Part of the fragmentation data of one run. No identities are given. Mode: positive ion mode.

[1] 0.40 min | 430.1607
120.024 : 35
146.058 : 33
208.953 : 96
210.949 : 52
221.841 : 32
300.376 : 31
318.922 : 323
320.919 : 555
341.017 : 130
342.018 : 375
359.029 : 61
360.029 : 101
368.076 : 109
370.351 : 31
385.103 : 1000
385.241 : 40
413.075 : 97

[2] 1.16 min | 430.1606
120.024 : 98
148.097 : 45
155.840 : 42
157.076 : 47
161.195 : 40
205.874 : 41
208.953 : 170
210.950 : 103
315.160 : 53
318.922 : 486
319.926 : 93
320.919 : 923
336.758 : 46
341.018 : 199
342.018 : 657
352.669 : 45
360.028 : 235
368.077 : 120
385.103 : 1000
413.075 : 82

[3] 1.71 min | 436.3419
120.024 : 36
209.165 : 169
210.149 : 94
210.168 : 97
211.152 : 73
226.191 : 401
227.195 : 224
322.917 : 76
323.921 : 31
324.913 : 104
336.228 : 507
337.231 : 1000
391.284 : 127
417.321 : 80
418.326 : 423
436.337 : 36

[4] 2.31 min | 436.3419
111.099 : 35
120.024 : 119
160.174 : 32
209.165 : 187
210.149 : 143
210.168 : 84
211.152 : 90
212.948 : 39
226.191 : 409
227.195 : 306
280.098 : 34
320.704 : 36
322.915 : 50
323.921 : 37
324.913 : 126
332.324 : 36
336.228 : 581
337.232 : 1000
343.035 : 32
353.901 : 34
391.284 : 253
393.033 : 37
398.438 : 33
413.430 : 38
417.320 : 89
418.326 : 460
429.227 : 38
436.341 : 52

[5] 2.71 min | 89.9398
61.046 : 56
64.997 : 58
68.993 : 92
71.068 : 268
77.080 : 56
77.999 : 1000
82.996 : 578
83.094 : 53
87.004 : 612

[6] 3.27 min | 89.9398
56.953 : 44
65.902 : 42
68.993 : 89
72.044 : 134
77.999 : 1000
79.997 : 51
82.996 : 496
84.934 : 50
87.004 : 595

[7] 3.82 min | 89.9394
62.080 : 47
72.044 : 112
73.052 : 96
77.999 : 1000
82.996 : 386
87.004 : 472

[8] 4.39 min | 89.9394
50.627 : 36
52.509 : 35
61.691 : 40
65.421 : 40
77.999 : 1000
80.144 : 37
80.270 : 51
82.997 : 407
83.349 : 42
87.004 : 466

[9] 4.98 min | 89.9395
52.031 : 45
54.033 : 44
68.993 : 168
72.044 : 128
74.082 : 48
75.916 : 44
77.999 : 1000
82.996 : 689
87.004 : 559

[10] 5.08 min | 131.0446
89.940 : 44
98.047 : 66
112.956 : 1000
120.024 : 179

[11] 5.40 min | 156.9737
94.966 : 147
112.976 : 38
113.018 : 35
113.964 : 31
120.024 : 1000
138.034 : 55
138.964 : 991
156.974 : 926

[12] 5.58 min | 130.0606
62.967 : 36
64.938 : 34
81.939 : 38
84.045 : 38
86.018 : 162
92.894 : 35
93.065 : 42
93.996 : 37
104.064 : 34
104.847 : 37
112.050 : 130
112.956 : 213
119.895 : 31
119.898 : 38
120.024 : 1000

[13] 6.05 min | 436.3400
209.165 : 142
210.149 : 111
210.168 : 104
211.152 : 65
226.191 : 390
227.195 : 251
228.159 : 57
322.917 : 38
336.228 : 516
337.232 : 1000
391.285 : 97
417.322 : 78
418.326 : 436
436.337 : 59

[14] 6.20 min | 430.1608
318.922 : 50
320.919 : 130
341.018 : 43
342.018 : 137
360.029 : 41
368.076 : 109
384.766 : 98
385.103 : 1000
402.776 : 36

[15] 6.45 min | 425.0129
166.886 : 87
171.049 : 359
173.047 : 828
190.160 : 69
190.198 : 90
221.240 : 64
229.074 : 58
274.037 : 76
298.031 : 132
300.849 : 65
317.022 : 70
326.928 : 314
327.922 : 220
344.938 : 397
345.935 : 245
406.836 : 1000
406.894 : 176

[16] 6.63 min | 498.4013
368.077 : 35
427.035 : 75
451.027 : 38
452.030 : 305
453.054 : 71
453.090 : 37
453.138 : 32
462.044 : 57
469.038 : 97
470.041 : 1000
471.044 : 136
480.056 : 228
481.087 : 39

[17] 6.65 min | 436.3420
117.143 : 40
167.028 : 45
180.861 : 40
185.032 : 43
202.051 : 55
209.165 : 199
210.149 : 163
210.168 : 99
220.060 : 71
226.191 : 502
227.195 : 189
263.785 : 49
336.228 : 899
337.232 : 743
338.066 : 61
340.082 : 49
356.077 : 56
357.086 : 80
374.029 : 98
382.055 : 52
391.029 : 116
391.284 : 284
400.065 : 66
401.075 : 82
417.322 : 259
418.075 : 1000
418.326 : 316
419.080 : 160

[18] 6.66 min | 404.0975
116.970 : 49
126.102 : 39
137.982 : 43
154.883 : 50
162.118 : 49
169.045 : 51
176.807 : 52
178.936 : 44
199.010 : 50
213.994 : 44
224.082 : 42
240.736 : 45
241.089 : 43
242.183 : 44
274.133 : 41
305.790 : 50
322.100 : 44
358.056 : 170
359.059 : 1000
386.086 : 57

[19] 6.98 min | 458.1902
146.899 : 46
186.926 : 65
204.071 : 45
218.983 : 50
275.863 : 49
285.299 : 61
305.745 : 52
350.066 : 74
355.716 : 47
365.784 : 58
376.033 : 48
401.179 : 65
413.134 : 122
414.061 : 190
414.138 : 1000
422.441 : 51
440.806 : 78
441.068 : 113
441.108 : 270
447.996 : 42

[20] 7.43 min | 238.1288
67.976 : 38
75.022 : 36
80.050 : 50
90.045 : 42
93.051 : 51
98.060 : 1000
113.944 : 48
119.083 : 48
133.063 : 44
138.055 : 317
139.063 : 307
149.918 : 47
153.189 : 42
154.927 : 42
158.816 : 47
191.948 : 287
194.000 : 89
197.085 : 35
201.152 : 38
219.979 : 357
220.061 : 111
220.073 : 52
220.907 : 90
221.103 : 500
229.043 : 37
229.046 : 39
232.270 : 49

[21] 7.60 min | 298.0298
100.098 : 50
122.054 : 47
126.848 : 43
128.939 : 52
140.071 : 130
155.162 : 45
161.114 : 44
166.957 : 47
167.146 : 52
183.882 : 55
196.945 : 47
217.981 : 148
218.989 : 1000
238.899 : 42
249.814 : 55
253.128 : 504
253.165 : 90
269.859 : 245
279.897 : 358
280.873 : 324
290.812 : 53

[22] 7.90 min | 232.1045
55.910 : 44
85.009 : 44
88.963 : 51
89.014 : 54
97.086 : 44
142.898 : 43
144.077 : 123
146.093 : 97
170.189 : 72
176.050 : 119
178.852 : 42
187.108 : 96
195.889 : 49
204.044 : 1000
205.047 : 111
207.942 : 54
214.107 : 45
214.143 : 72
216.819 : 49
224.235 : 43

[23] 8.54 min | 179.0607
119.024 : 37
120.024 : 682
136.051 : 831
138.034 : 138
159.035 : 113
161.014 : 54
161.030 : 33
162.030 : 1000
177.045 : 97

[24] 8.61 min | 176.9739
120.024 : 1000
121.101 : 94
133.040 : 44
138.034 : 132
148.051 : 109

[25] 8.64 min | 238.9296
120.024 : 1000
138.034 : 193
155.003 : 140
171.931 : 39
173.014 : 161
193.030 : 90
195.930 : 118
195.995 : 32
197.901 : 159
211.041 : 57
211.990 : 105
214.005 : 31
215.912 : 69
220.919 : 553
220.990 : 98
221.017 : 243
221.909 : 116
222.970 : 30
230.149 : 42
238.929 : 547

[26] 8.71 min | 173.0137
120.024 : 559
129.024 : 45
130.990 : 30
138.034 : 125
154.861 : 45
154.969 : 38
155.003 : 1000
155.070 : 91
173.014 : 921

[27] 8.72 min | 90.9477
63.057 : 184
63.921 : 187
66.003 : 173
68.061 : 214
72.036 : 170
72.937 : 499
73.975 : 173
78.999 : 1000
82.996 : 345
83.997 : 373
87.004 : 406
88.004 : 509

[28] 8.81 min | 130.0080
78.997 : 46
86.018 : 177
88.981 : 35
120.024 : 1000

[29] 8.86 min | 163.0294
119.944 : 484
120.024 : 1000
138.034 : 207
143.040 : 57
145.008 : 42
145.019 : 96
145.035 : 34
161.050 : 40
163.030 : 86

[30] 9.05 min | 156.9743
94.966 : 59
113.964 : 308
120.024 : 974
138.034 : 200
138.964 : 1000
156.974 : 886

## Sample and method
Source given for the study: environmental samples
Instrument: LTQ Orbitrap Velos Pro
Microcosm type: biotic
Setting: Alex Branch stream
Treatment: DBNPA biocide
Time: day 14
Material: stream water
Health: hydraulic fracturing impacted
Study: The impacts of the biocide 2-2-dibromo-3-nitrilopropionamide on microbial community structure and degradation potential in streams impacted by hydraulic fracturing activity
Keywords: DBNPA, small molecule, bromine, stream water, fracking, metabolite
Repository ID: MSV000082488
